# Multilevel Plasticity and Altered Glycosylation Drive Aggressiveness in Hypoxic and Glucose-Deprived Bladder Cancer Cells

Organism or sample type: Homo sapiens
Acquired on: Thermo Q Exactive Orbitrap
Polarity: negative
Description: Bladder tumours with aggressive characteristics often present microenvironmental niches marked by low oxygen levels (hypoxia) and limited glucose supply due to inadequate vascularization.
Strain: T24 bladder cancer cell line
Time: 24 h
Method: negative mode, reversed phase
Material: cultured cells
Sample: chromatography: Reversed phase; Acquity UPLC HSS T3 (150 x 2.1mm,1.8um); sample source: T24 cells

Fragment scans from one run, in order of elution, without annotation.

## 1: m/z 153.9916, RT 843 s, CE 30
abundant (above 50% of base peak): 85.0032 87.9993 127.0255 153.9917
less abundant (15-50%): 96.9590
low abundance (below 15%): 66.0084 72.0759 103.9945

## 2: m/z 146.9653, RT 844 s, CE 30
abundant (above 50% of base peak): 61.9871
low abundance (below 15%): 57.9745

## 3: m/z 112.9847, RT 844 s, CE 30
abundant (above 50% of base peak): 68.9946

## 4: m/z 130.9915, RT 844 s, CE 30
abundant (above 50% of base peak): 61.9872

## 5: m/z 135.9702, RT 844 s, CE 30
abundant (above 50% of base peak): 109.9411
low abundance (below 15%): 65.0133 66.0086 135.9704

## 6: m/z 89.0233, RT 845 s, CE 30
abundant (above 50% of base peak): 89.0235
low abundance (below 15%): 62.7941 63.3573 65.6357 66.0153 70.3323 80.4765 87.0529

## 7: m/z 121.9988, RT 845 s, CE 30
abundant (above 50% of base peak): 96.0194
less abundant (15-50%): 61.9870
low abundance (below 15%): 55.0521 94.9798

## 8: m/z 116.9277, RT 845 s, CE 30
abundant (above 50% of base peak): 116.9277
less abundant (15-50%): 99.9248
low abundance (below 15%): 66.0086 90.0086 100.9250

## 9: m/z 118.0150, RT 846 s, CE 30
abundant (above 50% of base peak): 66.0086 118.0151
low abundance (below 15%): 100.9249

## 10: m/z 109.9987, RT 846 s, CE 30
abundant (above 50% of base peak): 109.9987
low abundance (below 15%): 89.8909 99.9247

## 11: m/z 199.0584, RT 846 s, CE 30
abundant (above 50% of base peak): 61.9871

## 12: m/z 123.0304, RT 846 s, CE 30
abundant (above 50% of base peak): 96.0194
low abundance (below 15%): 64.0053 65.9975 79.9562 94.9797

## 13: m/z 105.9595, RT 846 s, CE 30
abundant (above 50% of base peak): 105.9595
less abundant (15-50%): 65.0132
low abundance (below 15%): 93.1317

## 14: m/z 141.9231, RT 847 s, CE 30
abundant (above 50% of base peak): 99.9248
low abundance (below 15%): 100.9249 109.9331 141.9232

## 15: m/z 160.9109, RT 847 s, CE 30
abundant (above 50% of base peak): 115.9199 118.0151 160.9111
less abundant (15-50%): 66.0086 116.9202 117.9182 123.9015 125.8990
low abundance (below 15%): 90.0086 134.0468

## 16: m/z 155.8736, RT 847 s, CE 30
abundant (above 50% of base peak): 57.9745 155.8738
less abundant (15-50%): 77.0053 80.9641 85.0032
low abundance (below 15%): 79.9560 108.9894 113.9250

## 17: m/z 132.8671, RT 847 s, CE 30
abundant (above 50% of base peak): 68.9946 132.8671
less abundant (15-50%): 112.9850 115.9200
low abundance (below 15%): 65.9973 71.0128 90.0087 92.9767 106.0039 114.8477

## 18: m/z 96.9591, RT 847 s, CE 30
abundant (above 50% of base peak): 96.9591
low abundance (below 15%): 79.9562

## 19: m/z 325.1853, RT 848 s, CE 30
abundant (above 50% of base peak): 325.1858
less abundant (15-50%): 183.0128
low abundance (below 15%): 52.0518 80.0420 105.1223 164.9432

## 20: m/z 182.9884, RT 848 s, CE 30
abundant (above 50% of base peak): 68.9946 112.9847

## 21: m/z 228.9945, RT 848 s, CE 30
abundant (above 50% of base peak): 112.9849
less abundant (15-50%): 164.9407
low abundance (below 15%): 59.7288 63.4339 68.9945 153.4849 154.3201 181.6183

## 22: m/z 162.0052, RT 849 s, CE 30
abundant (above 50% of base peak): 66.0086 115.9199 118.0151
less abundant (15-50%): 61.9871
low abundance (below 15%): 116.9198 118.9917 125.8991 127.8963

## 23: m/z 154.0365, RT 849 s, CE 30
abundant (above 50% of base peak): 85.0033 87.9994 127.0253
low abundance (below 15%): 66.0085 68.9945 96.9590 103.9943 154.0368

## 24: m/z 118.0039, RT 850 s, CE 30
abundant (above 50% of base peak): 66.0086
less abundant (15-50%): 118.0042
low abundance (below 15%): 100.9250

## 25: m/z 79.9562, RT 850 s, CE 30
abundant (above 50% of base peak): 79.9562

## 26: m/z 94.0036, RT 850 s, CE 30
abundant (above 50% of base peak): 94.0037
less abundant (15-50%): 66.0086 67.0008 79.9562

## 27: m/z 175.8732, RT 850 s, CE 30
abundant (above 50% of base peak): 95.9158

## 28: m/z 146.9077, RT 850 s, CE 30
abundant (above 50% of base peak): 61.9871
low abundance (below 15%): 57.9745 146.9076

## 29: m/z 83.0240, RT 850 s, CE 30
abundant (above 50% of base peak): 83.0240
low abundance (below 15%): 66.9580 74.8788

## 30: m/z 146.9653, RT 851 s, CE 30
abundant (above 50% of base peak): 61.9871
low abundance (below 15%): 57.9744

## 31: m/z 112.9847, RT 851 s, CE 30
abundant (above 50% of base peak): 68.9946

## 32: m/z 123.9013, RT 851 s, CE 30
abundant (above 50% of base peak): 123.9013
less abundant (15-50%): 96.0194
low abundance (below 15%): 65.9972 79.9563 94.9798 96.9589

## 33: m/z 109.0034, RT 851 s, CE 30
abundant (above 50% of base peak): 81.9923 109.0034
less abundant (15-50%): 65.0131 69.9291 69.9695 99.9245

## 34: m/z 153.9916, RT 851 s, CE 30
abundant (above 50% of base peak): 85.0033 87.9994 127.0254 153.9917
low abundance (below 15%): 66.0085 91.0278 102.0298 103.9945 112.9362

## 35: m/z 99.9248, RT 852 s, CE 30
abundant (above 50% of base peak): 99.9248
low abundance (below 15%): 56.8932 57.0089 59.9873

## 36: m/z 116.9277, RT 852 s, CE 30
abundant (above 50% of base peak): 116.9277
less abundant (15-50%): 66.0086 99.9248
low abundance (below 15%): 90.0086 100.9249

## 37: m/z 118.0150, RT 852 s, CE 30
abundant (above 50% of base peak): 66.0086 118.0151
low abundance (below 15%): 100.9248

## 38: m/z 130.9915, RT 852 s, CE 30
abundant (above 50% of base peak): 61.9872

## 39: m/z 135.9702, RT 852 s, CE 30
abundant (above 50% of base peak): 109.9411
less abundant (15-50%): 135.9703
low abundance (below 15%): 65.0132 66.0086 93.0196

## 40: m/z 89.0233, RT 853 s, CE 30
abundant (above 50% of base peak): 89.0234
low abundance (below 15%): 56.2566 71.2421 85.4609

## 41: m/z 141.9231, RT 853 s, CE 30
abundant (above 50% of base peak): 99.9248
low abundance (below 15%): 100.9249 109.9331 141.9233

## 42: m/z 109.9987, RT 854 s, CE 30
abundant (above 50% of base peak): 109.9987
low abundance (below 15%): 54.9970 57.0453 58.9596 65.9971 99.9249

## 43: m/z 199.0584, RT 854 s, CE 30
abundant (above 50% of base peak): 61.9871

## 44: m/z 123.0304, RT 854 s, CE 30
abundant (above 50% of base peak): 96.0193
low abundance (below 15%): 65.9973 79.9561

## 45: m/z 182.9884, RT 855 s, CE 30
abundant (above 50% of base peak): 68.9946 112.9847

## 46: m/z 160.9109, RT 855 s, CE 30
abundant (above 50% of base peak): 115.9199 160.9110
less abundant (15-50%): 66.0086 117.9179 118.0151 123.9013 125.8990
low abundance (below 15%): 90.0086 116.9199 116.9276

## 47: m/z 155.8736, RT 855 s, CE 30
abundant (above 50% of base peak): 57.9745 155.8738
less abundant (15-50%): 77.0056 80.9640 85.0034 108.9897
low abundance (below 15%): 93.0004 96.9593 113.9254

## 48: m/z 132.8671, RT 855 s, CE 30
abundant (above 50% of base peak): 68.9946 132.8672
less abundant (15-50%): 112.9847 115.9199
low abundance (below 15%): 77.0131 90.0089 106.0043 115.0032 129.8752

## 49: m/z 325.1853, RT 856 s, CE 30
abundant (above 50% of base peak): 325.1848
less abundant (15-50%): 183.0125
low abundance (below 15%): 61.9871 97.8719 164.9382 164.9927 188.1331 225.1223 262.9190

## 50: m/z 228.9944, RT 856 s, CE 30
abundant (above 50% of base peak): 112.9848
less abundant (15-50%): 68.9945 164.8936 164.9415
low abundance (below 15%): 57.9369 88.8970 103.9762 130.9502 182.9464 225.9735

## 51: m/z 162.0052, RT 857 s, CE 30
abundant (above 50% of base peak): 115.9199 118.0151
less abundant (15-50%): 66.0086
low abundance (below 15%): 61.9871 116.9199 118.9915 125.8992

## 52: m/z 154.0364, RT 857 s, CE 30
abundant (above 50% of base peak): 85.0032 87.9993 127.0253
low abundance (below 15%): 66.0085 96.9592 102.0295 103.9947 154.0365

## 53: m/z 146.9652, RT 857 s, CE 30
abundant (above 50% of base peak): 61.9871
low abundance (below 15%): 57.9745

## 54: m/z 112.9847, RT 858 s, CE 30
abundant (above 50% of base peak): 68.9946

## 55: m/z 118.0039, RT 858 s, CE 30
abundant (above 50% of base peak): 66.0086
less abundant (15-50%): 118.0039
low abundance (below 15%): 100.9250

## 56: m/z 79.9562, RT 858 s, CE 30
abundant (above 50% of base peak): 79.9562

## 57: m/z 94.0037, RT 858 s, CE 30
abundant (above 50% of base peak): 94.0037
less abundant (15-50%): 66.0084 79.9563
low abundance (below 15%): 65.9973

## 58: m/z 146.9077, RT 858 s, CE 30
abundant (above 50% of base peak): 61.9871
low abundance (below 15%): 57.9744

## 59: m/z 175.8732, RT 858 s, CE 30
abundant (above 50% of base peak): 95.9157

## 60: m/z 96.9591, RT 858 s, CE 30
abundant (above 50% of base peak): 96.9591
low abundance (below 15%): 79.9562

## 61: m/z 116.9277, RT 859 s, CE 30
abundant (above 50% of base peak): 116.9277
less abundant (15-50%): 99.9248
low abundance (below 15%): 66.0086 90.0088 100.9249

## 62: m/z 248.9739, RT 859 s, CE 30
abundant (above 50% of base peak): 248.9740
low abundance (below 15%): 59.0240 80.9639 157.1793 163.0953 164.9455 170.9870 243.2072

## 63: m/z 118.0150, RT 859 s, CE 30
abundant (above 50% of base peak): 66.0086 118.0152
low abundance (below 15%): 100.9249

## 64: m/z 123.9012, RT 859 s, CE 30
abundant (above 50% of base peak): 123.9013
less abundant (15-50%): 96.0193
low abundance (below 15%): 65.9972 67.0233 76.9974 79.9561 94.9798 96.9591 106.1157

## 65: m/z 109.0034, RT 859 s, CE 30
abundant (above 50% of base peak): 65.0134 66.0086 81.9921
less abundant (15-50%): 53.0062 60.0559

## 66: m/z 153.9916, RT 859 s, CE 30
abundant (above 50% of base peak): 85.0033 87.9993 127.0253 153.9915
less abundant (15-50%): 66.0085
low abundance (below 15%): 70.9210 96.9590 102.0294 103.9941 112.9369

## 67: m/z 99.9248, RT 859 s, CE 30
abundant (above 50% of base peak): 99.9248
low abundance (below 15%): 50.0850 85.3947 92.6309

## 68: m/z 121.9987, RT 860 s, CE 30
abundant (above 50% of base peak): 96.0193
less abundant (15-50%): 61.9870 79.9562
low abundance (below 15%): 104.0207

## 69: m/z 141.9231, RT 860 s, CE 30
abundant (above 50% of base peak): 99.9248
low abundance (below 15%): 100.9249 109.9331 141.9233

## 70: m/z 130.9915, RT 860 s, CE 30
abundant (above 50% of base peak): 61.9872

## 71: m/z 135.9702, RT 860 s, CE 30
abundant (above 50% of base peak): 109.9411
less abundant (15-50%): 135.9703
low abundance (below 15%): 65.0133 66.0086 93.0197

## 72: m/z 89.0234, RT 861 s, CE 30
abundant (above 50% of base peak): 89.0234
low abundance (below 15%): 54.2256 56.5493 60.2311 78.3619

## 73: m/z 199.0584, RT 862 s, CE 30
abundant (above 50% of base peak): 61.9872

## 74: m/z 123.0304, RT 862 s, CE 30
abundant (above 50% of base peak): 96.0194
low abundance (below 15%): 65.9974 79.9562 110.0879

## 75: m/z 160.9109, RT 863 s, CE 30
abundant (above 50% of base peak): 115.9199 160.9110
less abundant (15-50%): 66.0086 116.9198 117.9182 118.0151 123.9015 125.8991
low abundance (below 15%): 90.0086 116.9276

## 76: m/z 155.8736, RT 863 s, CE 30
abundant (above 50% of base peak): 57.9745 155.8736
less abundant (15-50%): 77.0055 80.9641 85.0034 108.9899
low abundance (below 15%): 93.0005 96.9591 113.9255

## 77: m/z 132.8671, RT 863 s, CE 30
abundant (above 50% of base peak): 68.9946 132.8672
less abundant (15-50%): 112.9847 115.9199
low abundance (below 15%): 77.0131 90.0088 106.0038 106.0399 115.0032

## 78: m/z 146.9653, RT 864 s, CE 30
abundant (above 50% of base peak): 61.9871
low abundance (below 15%): 57.9745

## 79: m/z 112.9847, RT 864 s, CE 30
abundant (above 50% of base peak): 68.9946

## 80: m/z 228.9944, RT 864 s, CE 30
abundant (above 50% of base peak): 112.9847
less abundant (15-50%): 68.9944 164.9451
low abundance (below 15%): 74.9524 79.0934 123.0717 148.8895 164.9676 224.1046

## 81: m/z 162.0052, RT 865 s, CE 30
abundant (above 50% of base peak): 115.9198 118.0150
less abundant (15-50%): 66.0086
low abundance (below 15%): 61.9871 116.9202 125.8992

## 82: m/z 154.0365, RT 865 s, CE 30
abundant (above 50% of base peak): 85.0034 87.9994 127.0254
less abundant (15-50%): 66.0085
low abundance (below 15%): 68.9946 96.9591 102.0300 103.9946

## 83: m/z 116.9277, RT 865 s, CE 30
abundant (above 50% of base peak): 116.9277
less abundant (15-50%): 99.9248
low abundance (below 15%): 66.0086 90.0087 100.9252

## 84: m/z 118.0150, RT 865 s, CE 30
abundant (above 50% of base peak): 66.0086 118.0152
low abundance (below 15%): 100.9251

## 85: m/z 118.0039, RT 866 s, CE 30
abundant (above 50% of base peak): 66.0085
low abundance (below 15%): 100.9249 118.0040

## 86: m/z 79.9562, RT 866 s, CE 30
abundant (above 50% of base peak): 79.9563

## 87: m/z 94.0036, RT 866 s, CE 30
abundant (above 50% of base peak): 94.0036
less abundant (15-50%): 65.9974 66.0085
low abundance (below 15%): 73.9005 79.9565

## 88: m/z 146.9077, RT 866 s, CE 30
abundant (above 50% of base peak): 61.9871
low abundance (below 15%): 57.9744

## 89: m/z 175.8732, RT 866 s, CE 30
abundant (above 50% of base peak): 95.9158

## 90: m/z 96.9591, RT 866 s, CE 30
abundant (above 50% of base peak): 96.9590
low abundance (below 15%): 55.0275 64.8826 79.9560

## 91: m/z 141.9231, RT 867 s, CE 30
abundant (above 50% of base peak): 99.9248
low abundance (below 15%): 100.9249 109.9331 141.9231

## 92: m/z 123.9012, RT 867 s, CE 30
abundant (above 50% of base peak): 123.9012
low abundance (below 15%): 65.9973 73.8813 79.9562 86.0096 94.9798 96.0193 96.9592 106.9800

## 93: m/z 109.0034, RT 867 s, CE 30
abundant (above 50% of base peak): 66.0087 81.9924 99.9246 109.0036

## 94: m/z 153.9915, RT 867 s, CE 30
abundant (above 50% of base peak): 85.0033 87.9994 127.0254 153.9916
low abundance (below 15%): 66.0085 96.9592

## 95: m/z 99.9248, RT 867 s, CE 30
abundant (above 50% of base peak): 99.9248
low abundance (below 15%): 53.9487

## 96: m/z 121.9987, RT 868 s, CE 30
abundant (above 50% of base peak): 61.9870 96.0193
less abundant (15-50%): 79.9561
low abundance (below 15%): 51.0762

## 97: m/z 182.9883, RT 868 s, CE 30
abundant (above 50% of base peak): 68.9945 112.9846

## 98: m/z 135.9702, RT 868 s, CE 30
abundant (above 50% of base peak): 109.9411
less abundant (15-50%): 135.9701
low abundance (below 15%): 65.0134 66.0085 93.0194

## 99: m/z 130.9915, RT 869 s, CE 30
abundant (above 50% of base peak): 61.9871

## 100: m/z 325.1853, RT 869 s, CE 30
abundant (above 50% of base peak): 325.1852
less abundant (15-50%): 183.0119
low abundance (below 15%): 61.9871 138.0785 149.8303 164.9425
